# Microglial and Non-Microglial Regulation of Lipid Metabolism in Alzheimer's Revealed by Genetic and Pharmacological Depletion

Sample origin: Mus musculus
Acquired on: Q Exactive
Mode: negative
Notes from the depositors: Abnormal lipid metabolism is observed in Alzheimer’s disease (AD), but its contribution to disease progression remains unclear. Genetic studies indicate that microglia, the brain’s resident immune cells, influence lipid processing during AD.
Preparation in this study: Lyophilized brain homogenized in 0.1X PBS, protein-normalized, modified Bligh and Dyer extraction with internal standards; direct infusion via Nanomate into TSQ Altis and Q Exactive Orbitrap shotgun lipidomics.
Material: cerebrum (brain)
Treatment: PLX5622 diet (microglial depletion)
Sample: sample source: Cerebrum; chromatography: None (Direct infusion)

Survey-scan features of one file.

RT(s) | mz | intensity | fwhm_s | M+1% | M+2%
71 | 756.470 | 3.7e4 | 8 | - | -
71 | 568.450 | 3.6e4 | 12 | - | -
71 | 550.948 | 3.6e4 | 4 | - | -
71 | 810.898 | 3.3e4 | 6 | - | -
71 | 813.939 | 3.3e4 | 19 | - | -
71 | 709.368 | 3.3e4 | 9 | - | -
71 | 627.911 | 3.3e4 | 10 | - | -
71 | 771.392 | 3.1e4 | 10 | - | -
71 | 877.893 | 2.9e4 | 8 | - | -
71 | 668.961 | 2.7e4 | 13 | - | -
71 | 758.495 | 2.5e4 | 3 | - | -
71 | 762.400 | 2.3e4 | 4 | - | -
71 | 573.274 | 1.9e4 | 4 | - | -
71 | 779.401 | 2.6e4 | 12 | - | -
71 | 615.375 | 2.3e4 | 6 | - | -
74 | 732.480 | 6.6e4 | 7 | - | -
74 | 860.433 | 6.3e4 | 12 | - | -
74 | 713.946 | 6.3e4 | 5 | - | -
74 | 565.518 | 6.3e4 | 8 | - | -
74 | 934.941 | 6.2e4 | 18 | - | -
74 | 727.905 | 5.3e4 | 5 | - | -
74 | 783.930 | 5.2e4 | 8 | - | -
74 | 757.383 | 4.8e4 | 6 | - | -
74 | 593.422 | 4.7e4 | 6 | - | -
74 | 667.495 | 4.4e4 | 6 | - | -
74 | 795.900 | 4.2e4 | 6 | - | -
74 | 718.440 | 3.9e4 | 17 | - | -
74 | 569.243 | 3.7e4 | 7 | - | -
74 | 958.422 | 3.7e4 | 14 | - | -
74 | 901.425 | 3.7e4 | 7 | - | -
74 | 581.457 | 3.6e4 | 6 | - | -
74 | 679.407 | 3.4e4 | 7 | - | -
74 | 834.485 | 3.4e4 | 6 | - | -
74 | 738.944 | 3.2e4 | 5 | - | -
74 | 954.924 | 3.0e4 | 3 | - | -
74 | 624.446 | 2.9e4 | 9 | - | -
74 | 585.487 | 2.8e4 | 15 | - | -
74 | 786.390 | 2.5e4 | 4 | - | -
76 | 658.937 | 7.8e4 | 7 | - | -
76 | 983.917 | 4.7e4 | 14 | - | -
76 | 890.635 | 4.2e4 | 10 | - | -
76 | 747.978 | 3.8e4 | 4 | 77 | -
76 | 966.916 | 3.2e4 | 16 | - | -
76 | 834.568 | 2.7e4 | 5 | - | -
76 | 613.269 | 2.4e4 | 5 | - | -
76 | 629.422 | 2.3e4 | 7 | - | -
76 | 768.437 | 2.3e4 | 8 | - | -
76 | 910.934 | 2.2e4 | 6 | - | -
76 | 998.855 | 2.1e4 | 5 | - | -
76 | 924.925 | 1.2e5 | 8 | - | -
76 | 857.928 | 1.0e5 | 6 | - | -
76 | 595.438 | 9.9e4 | 3 | - | -
76 | 907.924 | 9.4e4 | 15 | - | -
76 | 861.892 | 8.7e4 | 10 | - | -
76 | 566.440 | 8.6e4 | 6 | - | -
76 | 800.931 | 8.2e4 | 6 | - | -
76 | 585.396 | 8.0e4 | 6 | 29 | -
76 | 976.421 | 8.0e4 | 6 | - | -
76 | 581.422 | 8.0e4 | 6 | - | -
76 | 567.434 | 7.6e4 | 6 | - | -
76 | 888.556 | 7.2e4 | 4 | - | -
76 | 745.483 | 7.2e4 | 25 | - | -
76 | 663.949 | 6.9e4 | 5 | - | -
76 | 828.897 | 6.4e4 | 7 | - | -
76 | 567.407 | 6.2e4 | 4 | - | -
76 | 984.824 | 6.0e4 | 20 | - | -
76 | 742.442 | 5.8e4 | 6 | - | -
76 | 640.946 | 5.8e4 | 6 | - | -
76 | 961.885 | 5.4e4 | 4 | - | -
76 | 925.426 | 5.2e4 | 9 | - | -
76 | 975.420 | 5.1e4 | 15 | - | -
76 | 954.839 | 5.1e4 | 17 | - | -
76 | 894.887 | 5.1e4 | 19 | - | -
76 | 734.939 | 5.0e4 | 16 | - | -
76 | 551.954 | 4.7e4 | 4 | - | -
76 | 571.380 | 4.7e4 | 16 | - | -
76 | 593.951 | 4.5e4 | 5 | - | -
76 | 977.883 | 4.4e4 | 16 | - | -
76 | 607.438 | 4.1e4 | 17 | - | -
76 | 746.942 | 4.0e4 | 13 | - | -
76 | 993.422 | 3.9e4 | 7 | 98 | -
76 | 960.886 | 3.5e4 | 8 | - | -
76 | 576.457 | 3.4e4 | 5 | - | -
76 | 677.908 | 3.2e4 | 15 | - | -
76 | 724.985 | 3.1e4 | 6 | - | -
76 | 907.635 | 2.9e4 | 4 | - | -
76 | 560.955 | 2.9e4 | 7 | - | -
76 | 858.429 | 2.8e4 | 3 | - | -
76 | 632.960 | 2.8e4 | 6 | - | -
76 | 845.897 | 2.5e4 | 7 | - | -
76 | 574.332 | 2.4e4 | 5 | - | -
76 | 751.001 | 2.2e4 | 5 | - | -
77 | 855.651 | 1.2e5 | 4 | - | -
77 | 841.636 | 1.1e5 | 4 | - | -
77 | 629.373 | 8.6e4 | 24 | - | -
77 | 567.534 | 8.5e4 | 12 | 47 | -
77 | 879.498 | 7.9e4 | 7 | - | -
77 | 943.425 | 7.7e4 | 5 | - | -
77 | 911.889 | 6.6e4 | 7 | - | -
77 | 876.931 | 6.0e4 | 16 | - | -
77 | 711.902 | 5.9e4 | 6 | - | -
77 | 959.923 | 5.8e4 | 8 | 71 | -
77 | 812.542 | 5.7e4 | 6 | - | -
77 | 883.924 | 5.5e4 | 17 | - | -
77 | 817.933 | 5.3e4 | 5 | - | -
77 | 860.939 | 5.2e4 | 7 | - | -
77 | 910.891 | 5.1e4 | 3 | - | -
77 | 924.765 | 5.1e4 | 6 | - | -
77 | 757.935 | 4.9e4 | 16 | - | -
77 | 793.937 | 4.2e4 | 4 | - | -
77 | 618.447 | 4.2e4 | 7 | - | -
77 | 940.922 | 4.1e4 | 6 | - | -
77 | 701.440 | 4.1e4 | 8 | - | -
77 | 688.390 | 4.0e4 | 8 | - | -
77 | 858.468 | 3.8e4 | 14 | - | -
77 | 644.913 | 3.5e4 | 14 | - | -
77 | 995.382 | 3.3e4 | 3 | - | -
77 | 678.463 | 3.2e4 | 9 | - | -
77 | 710.945 | 2.9e4 | 6 | - | -
77 | 673.392 | 2.9e4 | 7 | - | -
77 | 753.954 | 2.6e4 | 5 | - | -
77 | 838.937 | 2.6e4 | 11 | - | -
77 | 736.986 | 2.4e4 | 4 | - | -
77 | 762.400 | 2.3e4 | 6 | - | -
77 | 564.457 | 2.1e4 | 4 | - | -
77 | 703.403 | 2.1e4 | 3 | - | -
77 | 563.502 | 2.1e4 | 4 | - | -
77 | 751.546 | 2.1e4 | 5 | - | -
77 | 728.903 | 1.0e5 | 16 | - | -
77 | 825.545 | 3.9e4 | 19 | - | -
77 | 583.471 | 3.5e4 | 11 | - | -
77 | 696.944 | 3.5e4 | 6 | - | -
77 | 601.446 | 3.0e4 | 6 | - | -
77 | 587.502 | 2.8e4 | 3 | - | -
77 | 810.940 | 2.5e4 | 22 | - | -
77 | 557.455 | 2.5e4 | 8 | - | -
77 | 945.386 | 2.2e4 | 5 | - | -
77 | 879.395 | 2.1e4 | 5 | - | -
79 | 857.466 | 8.5e4 | 12 | - | -
79 | 827.455 | 5.6e4 | 16 | - | -
79 | 941.802 | 3.9e4 | 27 | - | -
79 | 893.931 | 2.9e4 | 4 | - | -
81 | 631.455 | 1.8e4 | 3 | - | -
83 | 791.937 | 7.2e4 | 4 | - | -
84 | 635.448 | 2.6e4 | 2 | - | -
84 | 678.463 | 2.0e4 | 6 | - | -
84 | 573.274 | 1.6e4 | 3 | - | -
85 | 696.945 | 1.6e4 | 3 | - | -
85 | 974.918 | 9.3e4 | 6 | - | -
85 | 726.438 | 8.7e4 | 8 | - | -
85 | 609.453 | 7.0e4 | 8 | - | -
85 | 750.934 | 6.2e4 | 6 | - | -
85 | 811.896 | 5.9e4 | 6 | - | -
85 | 992.417 | 5.6e4 | 8 | - | -
85 | 595.438 | 5.0e4 | 8 | - | -
85 | 919.835 | 4.4e4 | 6 | - | -
85 | 938.831 | 4.2e4 | 7 | - | -
85 | 551.954 | 4.1e4 | 2 | - | -
85 | 825.435 | 3.9e4 | 9 | - | -
85 | 812.540 | 3.9e4 | 4 | - | -
85 | 567.407 | 3.7e4 | 3 | - | -
85 | 944.885 | 3.7e4 | 8 | - | -
85 | 593.951 | 3.2e4 | 8 | - | -
85 | 578.274 | 3.2e4 | 6 | - | -
85 | 977.884 | 3.1e4 | 8 | - | -
85 | 606.888 | 2.7e4 | 3 | - | -
85 | 960.886 | 1.7e4 | 2 | - | -
85 | 850.522 | 1.7e4 | 3 | - | -
86 | 567.948 | 8.6e4 | 8 | 62 | -
86 | 630.953 | 4.3e4 | 7 | - | -
86 | 774.936 | 9.9e4 | 6 | - | -
86 | 826.432 | 9.8e4 | 7 | - | -
86 | 756.934 | 6.5e4 | 7 | 39 | -
86 | 893.428 | 5.5e4 | 8 | - | -
86 | 658.937 | 4.4e4 | 6 | - | -
86 | 761.993 | 4.0e4 | 7 | - | -
86 | 597.957 | 4.0e4 | 5 | - | -
86 | 900.924 | 3.9e4 | 10 | - | -
86 | 842.431 | 3.6e4 | 8 | - | -
86 | 660.952 | 3.0e4 | 7 | - | -
87 | 566.441 | 1.2e5 | 6 | - | -
87 | 676.946 | 1.2e5 | 8 | - | -
87 | 756.380 | 1.1e5 | 5 | - | -
87 | 924.925 | 1.1e5 | 8 | - | -
87 | 723.495 | 1.1e5 | 6 | - | -
87 | 575.955 | 1.0e5 | 7 | - | -
87 | 603.321 | 9.9e4 | 5 | - | -
87 | 567.434 | 9.8e4 | 6 | 39 | -
87 | 874.929 | 9.3e4 | 8 | - | -
87 | 841.636 | 9.3e4 | 6 | 71 | -
87 | 863.563 | 9.1e4 | 6 | - | -
87 | 667.943 | 9.0e4 | 8 | - | -
87 | 909.547 | 9.0e4 | 6 | 55 | -
87 | 724.940 | 8.5e4 | 8 | - | -
87 | 890.929 | 8.5e4 | 7 | - | -
87 | 909.928 | 8.4e4 | 6 | - | -
87 | 824.542 | 8.2e4 | 7 | 57 | -
87 | 680.954 | 8.0e4 | 6 | - | -
87 | 659.384 | 7.7e4 | 4 | - | -
87 | 767.936 | 7.7e4 | 6 | - | -
